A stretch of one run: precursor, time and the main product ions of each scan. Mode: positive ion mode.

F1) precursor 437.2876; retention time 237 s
m/z:119.0902 height:14 / m/z:161.0793 height:11 / m/z:181.0979 height:11 / m/z:191.0185 height:11 / m/z:207.0708 height:13 / m/z:209.0773 height:13 / m/z:209.1113 height:11 / m/z:213.1224 height:12 / m/z:223.0947 height:13 / m/z:245.0859 height:12 / m/z:245.1181 height:14 / m/z:265.1425 height:16 / m/z:319.1580 height:15 / m/z:321.1675 height:12 / m/z:341.1831 height:11 / m/z:377.2209 height:12 / m/z:390.0739 height:12 / m/z:417.2195 height:12 / m/z:420.2709 height:15 / m/z:421.2240 height:18 / m/z:435.2375 height:100 / m/z:437.2844 height:90

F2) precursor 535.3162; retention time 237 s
m/z:161.0589 height:24 / m/z:175.0720 height:29 / m/z:191.1009 height:20 / m/z:251.1150 height:22 / m/z:265.1391 height:19 / m/z:267.1569 height:22 / m/z:281.1164 height:19 / m/z:291.1550 height:24 / m/z:293.1741 height:23 / m/z:305.0855 height:26 / m/z:331.1988 height:24 / m/z:335.1828 height:20 / m/z:337.1039 height:18 / m/z:357.1377 height:18 / m/z:379.2090 height:20 / m/z:395.2078 height:20 / m/z:445.2258 height:19 / m/z:477.2819 height:21 / m/z:491.3137 height:23 / m/z:517.3224 height:22 / m/z:533.2724 height:37 / m/z:535.3165 height:100

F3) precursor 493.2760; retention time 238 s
m/z:134.0411 height:17 / m/z:161.0992 height:23 / m/z:177.1249 height:17 / m/z:189.0832 height:20 / m/z:191.1037 height:19 / m/z:195.0977 height:21 / m/z:223.1389 height:18 / m/z:235.1317 height:20 / m/z:321.1716 height:28 / m/z:322.1745 height:18 / m/z:333.1642 height:18 / m/z:335.1873 height:26 / m/z:336.1954 height:21 / m/z:351.1773 height:19 / m/z:433.2725 height:28 / m/z:441.1965 height:17 / m/z:473.2672 height:23 / m/z:474.2722 height:19 / m/z:475.2651 height:57 / m/z:476.2623 height:38 / m/z:491.2651 height:48 / m/z:493.2738 height:100

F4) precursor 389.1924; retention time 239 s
m/z:54.0546 height:25 / m/z:75.0902 height:25 / m/z:107.0458 height:22 / m/z:121.1024 height:21 / m/z:137.0611 height:20 / m/z:149.0582 height:30 / m/z:151.1239 height:26 / m/z:158.0658 height:21 / m/z:163.0829 height:21 / m/z:165.0715 height:25 / m/z:167.0908 height:21 / m/z:194.0730 height:24 / m/z:195.1027 height:24 / m/z:203.0724 height:22 / m/z:209.0808 height:26 / m/z:217.0838 height:34 / m/z:218.0812 height:31 / m/z:223.0888 height:25 / m/z:230.0953 height:21 / m/z:261.0851 height:29 / m/z:269.1824 height:28 / m/z:389.1934 height:100

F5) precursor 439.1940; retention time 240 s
m/z:97.0474 height:8 / m/z:107.0477 height:8 / m/z:149.0630 height:13 / m/z:185.0908 height:9 / m/z:186.0524 height:8 / m/z:193.1194 height:9 / m/z:204.0381 height:8 / m/z:236.1334 height:8 / m/z:239.0884 height:8 / m/z:251.1193 height:8 / m/z:267.1424 height:8 / m/z:295.1447 height:10 / m/z:304.1313 height:11 / m/z:325.2094 height:9 / m/z:336.1811 height:8 / m/z:419.2000 height:8 / m/z:419.2837 height:14 / m/z:436.2532 height:13 / m/z:436.2862 height:8 / m/z:437.2206 height:21 / m/z:437.2870 height:100 / m/z:439.1954 height:28

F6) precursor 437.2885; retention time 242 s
m/z:91.0509 height:13 / m/z:119.0845 height:15 / m/z:121.0691 height:9 / m/z:142.0830 height:13 / m/z:182.0572 height:9 / m/z:187.0789 height:11 / m/z:221.1533 height:10 / m/z:242.1541 height:10 / m/z:249.1003 height:13 / m/z:262.0916 height:9 / m/z:321.1693 height:12 / m/z:342.7164 height:9 / m/z:361.2328 height:15 / m/z:363.2083 height:13 / m/z:417.2155 height:9 / m/z:417.2501 height:18 / m/z:418.2233 height:9 / m/z:418.2721 height:9 / m/z:419.2760 height:28 / m/z:435.2346 height:100 / m/z:435.2581 height:55 / m/z:437.2847 height:92

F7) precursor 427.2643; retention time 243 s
m/z:109.0815 height:15 / m/z:111.0843 height:16 / m/z:125.0584 height:21 / m/z:127.0757 height:16 / m/z:131.0041 height:17 / m/z:131.9703 height:17 / m/z:143.0911 height:18 / m/z:163.1150 height:16 / m/z:169.0419 height:16 / m/z:171.0853 height:15 / m/z:179.0889 height:16 / m/z:190.9799 height:17 / m/z:195.0240 height:16 / m/z:215.0961 height:17 / m/z:217.1059 height:19 / m/z:226.1159 height:24 / m/z:256.1016 height:15 / m/z:261.0366 height:17 / m/z:275.0731 height:16 / m/z:420.2383 height:18 / m/z:425.2288 height:19 / m/z:427.2695 height:100

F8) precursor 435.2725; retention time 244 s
m/z:108.0580 height:4 / m/z:118.0387 height:4 / m/z:136.0444 height:4 / m/z:149.0265 height:4 / m/z:159.0797 height:5 / m/z:171.0896 height:5 / m/z:193.0796 height:4 / m/z:206.1125 height:4 / m/z:237.1095 height:6 / m/z:239.1310 height:8 / m/z:279.1161 height:5 / m/z:307.1945 height:5 / m/z:335.1815 height:8 / m/z:377.2203 height:9 / m/z:393.2297 height:5 / m/z:417.2653 height:9 / m/z:419.2683 height:5 / m/z:419.2809 height:7 / m/z:420.2787 height:5 / m/z:433.2132 height:14 / m/z:433.2509 height:9 / m/z:435.2689 height:100

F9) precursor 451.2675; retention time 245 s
m/z:123.0399 height:9 / m/z:165.0953 height:12 / m/z:171.1061 height:11 / m/z:173.0920 height:10 / m/z:209.0720 height:8 / m/z:249.1502 height:9 / m/z:251.1260 height:13 / m/z:251.1636 height:27 / m/z:317.1782 height:12 / m/z:333.1543 height:10 / m/z:335.1840 height:58 / m/z:336.1839 height:19 / m/z:349.2083 height:8 / m/z:365.1814 height:10 / m/z:375.2195 height:14 / m/z:377.1949 height:16 / m/z:391.2371 height:9 / m/z:393.2267 height:17 / m/z:433.2605 height:21 / m/z:434.2623 height:9 / m/z:449.2471 height:34 / m/z:451.2639 height:100

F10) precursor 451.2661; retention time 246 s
m/z:123.0422 height:7 / m/z:151.0716 height:8 / m/z:153.0890 height:7 / m/z:155.0900 height:5 / m/z:169.1197 height:7 / m/z:221.0838 height:7 / m/z:227.1250 height:7 / m/z:235.0937 height:6 / m/z:251.1294 height:10 / m/z:309.1641 height:7 / m/z:335.1841 height:53 / m/z:336.1807 height:16 / m/z:349.2020 height:6 / m/z:377.1945 height:17 / m/z:378.1843 height:6 / m/z:393.2226 height:18 / m/z:394.2178 height:7 / m/z:433.2601 height:20 / m/z:448.2624 height:6 / m/z:448.3382 height:6 / m/z:449.2503 height:31 / m/z:451.2649 height:100

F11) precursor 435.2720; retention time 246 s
m/z:109.0318 height:4 / m/z:119.0867 height:6 / m/z:124.0855 height:4 / m/z:143.0818 height:9 / m/z:149.0886 height:5 / m/z:151.0751 height:4 / m/z:181.0490 height:8 / m/z:190.0991 height:4 / m/z:251.1248 height:5 / m/z:273.1443 height:5 / m/z:317.1716 height:6 / m/z:335.1835 height:16 / m/z:336.1833 height:5 / m/z:338.2395 height:7 / m/z:378.2364 height:4 / m/z:388.2422 height:4 / m/z:417.2531 height:11 / m/z:417.3293 height:5 / m/z:419.2690 height:4 / m/z:433.2176 height:10 / m/z:433.2461 height:23 / m/z:435.2705 height:100

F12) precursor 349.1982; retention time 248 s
m/z:123.0687 height:5 / m/z:145.1010 height:5 / m/z:146.0823 height:6 / m/z:149.0533 height:6 / m/z:151.0774 height:6 / m/z:178.8758 height:6 / m/z:179.1126 height:6 / m/z:181.0926 height:6 / m/z:183.0701 height:5 / m/z:194.1227 height:5 / m/z:196.1059 height:5 / m/z:196.1309 height:6 / m/z:203.0326 height:5 / m/z:221.1533 height:6 / m/z:249.0093 height:5 / m/z:251.1338 height:9 / m/z:262.0627 height:6 / m/z:267.1310 height:9 / m/z:273.1847 height:5 / m/z:275.1723 height:6 / m/z:347.1811 height:8 / m/z:349.1987 height:100

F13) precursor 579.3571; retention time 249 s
m/z:153.0539 height:17 / m/z:209.1123 height:15 / m/z:255.0638 height:18 / m/z:255.1261 height:16 / m/z:261.1160 height:17 / m/z:267.1588 height:30 / m/z:281.1503 height:15 / m/z:306.0901 height:15 / m/z:339.1377 height:25 / m/z:377.2176 height:21 / m/z:379.2083 height:18 / m/z:381.2285 height:15 / m/z:421.2482 height:14 / m/z:461.2969 height:15 / m/z:463.2685 height:20 / m/z:465.2882 height:40 / m/z:561.3242 height:17 / m/z:563.3486 height:18 / m/z:563.3986 height:18 / m/z:577.2428 height:20 / m/z:577.3397 height:91 / m/z:579.3531 height:100

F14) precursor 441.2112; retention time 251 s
m/z:99.0320 height:8 / m/z:111.0824 height:8 / m/z:119.0868 height:8 / m/z:125.1021 height:8 / m/z:141.1121 height:8 / m/z:147.1152 height:8 / m/z:153.0957 height:14 / m/z:159.0882 height:8 / m/z:161.1254 height:8 / m/z:169.0474 height:8 / m/z:190.0745 height:8 / m/z:197.0797 height:19 / m/z:205.0893 height:13 / m/z:207.1475 height:8 / m/z:225.1098 height:8 / m/z:261.1120 height:28 / m/z:262.1194 height:12 / m/z:267.1214 height:10 / m/z:309.2223 height:8 / m/z:339.1957 height:8 / m/z:397.1673 height:8 / m/z:441.2115 height:100

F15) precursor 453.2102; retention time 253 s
m/z:105.0690 height:11 / m/z:137.0614 height:12 / m/z:171.0595 height:8 / m/z:171.0907 height:8 / m/z:179.0237 height:8 / m/z:181.0874 height:10 / m/z:185.0950 height:8 / m/z:188.9849 height:8 / m/z:209.0780 height:10 / m/z:228.0369 height:7 / m/z:237.1094 height:13 / m/z:261.1084 height:13 / m/z:265.1034 height:8 / m/z:283.1022 height:12 / m/z:289.1394 height:7 / m/z:433.2579 height:12 / m/z:434.2910 height:10 / m/z:435.2606 height:9 / m/z:450.2583 height:15 / m/z:451.2135 height:8 / m/z:451.2680 height:61 / m/z:453.2092 height:100

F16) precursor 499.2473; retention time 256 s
m/z:103.9940 height:3 / m/z:109.0276 height:3 / m/z:109.1010 height:5 / m/z:125.0610 height:4 / m/z:131.0514 height:4 / m/z:133.1050 height:4 / m/z:140.0511 height:3 / m/z:172.0621 height:3 / m/z:175.0747 height:4 / m/z:175.1119 height:4 / m/z:207.0600 height:5 / m/z:209.1163 height:3 / m/z:261.1101 height:100 / m/z:262.1100 height:19 / m/z:263.1209 height:7 / m/z:267.1228 height:4 / m/z:392.0518 height:3 / m/z:419.2364 height:4 / m/z:438.2611 height:4 / m/z:496.2765 height:4 / m/z:497.2314 height:11 / m/z:499.2538 height:14

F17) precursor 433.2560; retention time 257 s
m/z:65.9913 height:14 / m/z:105.0419 height:13 / m/z:121.0621 height:13 / m/z:150.9064 height:15 / m/z:151.0798 height:13 / m/z:159.0748 height:16 / m/z:165.0842 height:20 / m/z:171.1400 height:14 / m/z:181.0488 height:25 / m/z:208.0686 height:21 / m/z:218.0769 height:14 / m/z:220.0930 height:16 / m/z:248.0312 height:14 / m/z:277.1826 height:18 / m/z:320.1884 height:13 / m/z:333.1678 height:24 / m/z:345.0209 height:12 / m/z:377.2294 height:25 / m/z:389.2372 height:15 / m/z:431.2092 height:19 / m/z:431.2441 height:23 / m/z:433.2563 height:100

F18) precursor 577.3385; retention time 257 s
m/z:125.0953 height:23 / m/z:147.0861 height:24 / m/z:177.0534 height:23 / m/z:203.0977 height:21 / m/z:267.1522 height:32 / m/z:279.0962 height:22 / m/z:305.1661 height:20 / m/z:337.1978 height:24 / m/z:349.2090 height:21 / m/z:363.1991 height:25 / m/z:375.2161 height:21 / m/z:379.2180 height:44 / m/z:391.2508 height:21 / m/z:421.2617 height:33 / m/z:423.2089 height:20 / m/z:435.2234 height:24 / m/z:437.2488 height:19 / m/z:461.2553 height:39 / m/z:463.2660 height:46 / m/z:562.3394 height:29 / m/z:575.3107 height:55 / m/z:577.3347 height:100

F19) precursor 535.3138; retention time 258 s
m/z:127.0780 height:10 / m/z:135.0811 height:9 / m/z:151.0760 height:9 / m/z:175.0713 height:12 / m/z:223.0927 height:13 / m/z:249.1481 height:10 / m/z:250.1198 height:9 / m/z:261.1059 height:11 / m/z:281.1683 height:10 / m/z:293.1671 height:9 / m/z:309.1648 height:11 / m/z:324.1607 height:11 / m/z:355.1102 height:14 / m/z:391.2392 height:9 / m/z:419.2092 height:21 / m/z:419.2365 height:17 / m/z:423.2358 height:9 / m/z:461.2718 height:10 / m/z:475.2669 height:10 / m/z:477.2917 height:11 / m/z:491.2527 height:9 / m/z:533.3067 height:100

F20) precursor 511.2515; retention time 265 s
m/z:56.8889 height:14 / m/z:107.0869 height:16 / m/z:110.0701 height:13 / m/z:135.0843 height:13 / m/z:169.1158 height:20 / m/z:173.0623 height:13 / m/z:179.1070 height:18 / m/z:183.1086 height:14 / m/z:209.1494 height:16 / m/z:251.1535 height:15 / m/z:263.1805 height:16 / m/z:267.1204 height:25 / m/z:268.1283 height:15 / m/z:293.1696 height:15 / m/z:323.1478 height:25 / m/z:362.1210 height:13 / m/z:435.2668 height:26 / m/z:479.3079 height:15 / m/z:491.2928 height:14 / m/z:509.3033 height:19 / m/z:509.3097 height:20 / m/z:511.2524 height:100

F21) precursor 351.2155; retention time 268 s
m/z:96.9983 height:13 / m/z:103.0532 height:14 / m/z:109.1085 height:14 / m/z:115.0570 height:25 / m/z:147.0740 height:13 / m/z:148.0769 height:13 / m/z:148.9269 height:14 / m/z:150.9380 height:14 / m/z:151.1384 height:15 / m/z:155.0824 height:13 / m/z:155.1096 height:13 / m/z:162.0553 height:12 / m/z:167.0957 height:14 / m/z:171.0853 height:13 / m/z:179.1018 height:14 / m/z:180.9801 height:16 / m/z:189.0995 height:15 / m/z:204.0054 height:14 / m/z:219.1764 height:13 / m/z:331.2153 height:14 / m/z:349.1986 height:31 / m/z:351.2131 height:100

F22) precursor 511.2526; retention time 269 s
m/z:109.1002 height:19 / m/z:123.0406 height:19 / m/z:123.0739 height:21 / m/z:134.1285 height:20 / m/z:143.0887 height:20 / m/z:158.0131 height:19 / m/z:205.1459 height:22 / m/z:213.0758 height:20 / m/z:221.7597 height:19 / m/z:228.1237 height:19 / m/z:239.1338 height:20 / m/z:257.1519 height:25 / m/z:303.1781 height:20 / m/z:377.2042 height:25 / m/z:393.2204 height:26 / m/z:435.2795 height:23 / m/z:449.0705 height:21 / m/z:455.1460 height:23 / m/z:508.2986 height:34 / m/z:509.2716 height:50 / m/z:509.3048 height:37 / m/z:511.2521 height:100

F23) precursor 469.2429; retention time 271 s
m/z:118.0409 height:12 / m/z:119.0861 height:20 / m/z:147.1223 height:12 / m/z:155.0900 height:14 / m/z:163.0619 height:12 / m/z:178.0789 height:14 / m/z:188.0593 height:11 / m/z:203.1148 height:13 / m/z:245.1308 height:24 / m/z:247.1263 height:15 / m/z:249.1458 height:17 / m/z:255.1432 height:11 / m/z:261.1139 height:14 / m/z:261.1429 height:11 / m/z:267.1152 height:14 / m/z:278.1058 height:12 / m/z:281.1331 height:15 / m/z:289.1486 height:12 / m/z:302.7665 height:12 / m/z:349.1960 height:13 / m/z:467.2449 height:21 / m/z:469.2393 height:100

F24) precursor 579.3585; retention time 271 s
m/z:117.0686 height:14 / m/z:123.0775 height:15 / m/z:133.0989 height:14 / m/z:193.1194 height:19 / m/z:307.1787 height:15 / m/z:363.2200 height:15 / m/z:364.2125 height:15 / m/z:377.2451 height:14 / m/z:379.2107 height:23 / m/z:393.2281 height:15 / m/z:403.2474 height:16 / m/z:421.2562 height:23 / m/z:437.2492 height:16 / m/z:461.2528 height:23 / m/z:463.2661 height:47 / m/z:463.3277 height:17 / m/z:464.2670 height:17 / m/z:521.3087 height:17 / m/z:561.3372 height:16 / m/z:563.3309 height:17 / m/z:577.3384 height:80 / m/z:579.3524 height:100

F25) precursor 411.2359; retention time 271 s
m/z:109.0670 height:19 / m/z:111.0823 height:14 / m/z:123.0823 height:21 / m/z:127.0713 height:16 / m/z:133.1013 height:19 / m/z:135.0774 height:14 / m/z:143.0835 height:15 / m/z:147.1175 height:20 / m/z:169.0990 height:14 / m/z:185.1448 height:14 / m/z:220.1078 height:14 / m/z:223.1320 height:21 / m/z:233.1112 height:19 / m/z:233.1578 height:25 / m/z:309.0997 height:18 / m/z:322.8947 height:15 / m/z:375.2451 height:20 / m/z:393.2273 height:38 / m/z:394.2439 height:16 / m/z:409.2180 height:16 / m/z:409.2600 height:16 / m/z:411.2362 height:100

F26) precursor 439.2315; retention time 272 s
m/z:95.0519 height:14 / m/z:107.0868 height:27 / m/z:113.0611 height:16 / m/z:123.0467 height:13 / m/z:138.0745 height:13 / m/z:147.1490 height:13 / m/z:151.0721 height:13 / m/z:154.1012 height:15 / m/z:163.1129 height:19 / m/z:165.1176 height:13 / m/z:168.1128 height:13 / m/z:183.1042 height:22 / m/z:198.0936 height:13 / m/z:211.0939 height:18 / m/z:222.1363 height:13 / m/z:251.1299 height:17 / m/z:257.0654 height:14 / m/z:271.1992 height:14 / m/z:375.2437 height:17 / m/z:436.2747 height:49 / m/z:437.2722 height:42 / m/z:439.2314 height:100

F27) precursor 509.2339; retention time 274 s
m/z:93.0733 height:13 / m/z:106.0707 height:23 / m/z:111.0850 height:13 / m/z:123.0401 height:16 / m/z:143.0866 height:15 / m/z:145.1011 height:17 / m/z:157.1048 height:14 / m/z:159.0398 height:14 / m/z:166.0951 height:13 / m/z:167.0626 height:13 / m/z:179.1154 height:13 / m/z:184.0778 height:15 / m/z:249.1399 height:20 / m/z:347.2224 height:15 / m/z:352.1827 height:15 / m/z:357.2834 height:17 / m/z:435.2696 height:14 / m/z:506.2729 height:16 / m/z:507.2471 height:28 / m/z:507.2950 height:33 / m/z:507.3400 height:29 / m/z:509.2353 height:100

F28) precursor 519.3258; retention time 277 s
m/z:107.0846 height:11 / m/z:125.0575 height:9 / m/z:145.0650 height:8 / m/z:159.1250 height:15 / m/z:165.0970 height:8 / m/z:167.0743 height:12 / m/z:183.1077 height:9 / m/z:185.1042 height:8 / m/z:185.1448 height:8 / m/z:209.1152 height:8 / m/z:211.0664 height:11 / m/z:332.1933 height:8 / m/z:333.1650 height:11 / m/z:335.1815 height:8 / m/z:373.1317 height:8 / m/z:391.2137 height:19 / m/z:417.2585 height:10 / m/z:419.2419 height:10 / m/z:461.2614 height:9 / m/z:502.3247 height:12 / m/z:517.3079 height:21 / m/z:519.3247 height:100

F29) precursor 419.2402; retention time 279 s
m/z:105.0712 height:6 / m/z:119.0867 height:5 / m/z:145.1009 height:5 / m/z:152.0909 height:5 / m/z:185.0636 height:5 / m/z:185.1069 height:6 / m/z:212.0149 height:5 / m/z:219.0840 height:5 / m/z:227.1287 height:6 / m/z:229.0768 height:5 / m/z:229.1354 height:8 / m/z:246.1509 height:5 / m/z:249.1167 height:5 / m/z:251.1348 height:6 / m/z:261.1556 height:5 / m/z:289.1357 height:8 / m/z:319.0401 height:6 / m/z:319.1727 height:8 / m/z:331.1974 height:6 / m/z:401.2254 height:8 / m/z:417.2390 height:10 / m/z:419.2396 height:100

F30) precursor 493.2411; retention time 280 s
m/z:91.0554 height:16 / m/z:105.0712 height:17 / m/z:109.0599 height:18 / m/z:119.0875 height:13 / m/z:121.1011 height:21 / m/z:145.1040 height:15 / m/z:157.0965 height:14 / m/z:163.1145 height:18 / m/z:209.0747 height:16 / m/z:235.1382 height:20 / m/z:249.1092 height:44 / m/z:250.1080 height:20 / m/z:267.1227 height:18 / m/z:305.1365 height:29 / m/z:335.1774 height:13 / m/z:361.2060 height:15 / m/z:393.2309 height:16 / m/z:403.2566 height:16 / m/z:490.2809 height:14 / m/z:491.2584 height:25 / m/z:491.2906 height:65 / m/z:493.2381 height:100

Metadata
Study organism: Homo sapiens
Acquired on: maXis
Study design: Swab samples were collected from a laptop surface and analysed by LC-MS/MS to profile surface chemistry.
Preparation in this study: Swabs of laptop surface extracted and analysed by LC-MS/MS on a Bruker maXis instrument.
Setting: laptop surface
Material: laptop surface swab
Dataset: laptop v3
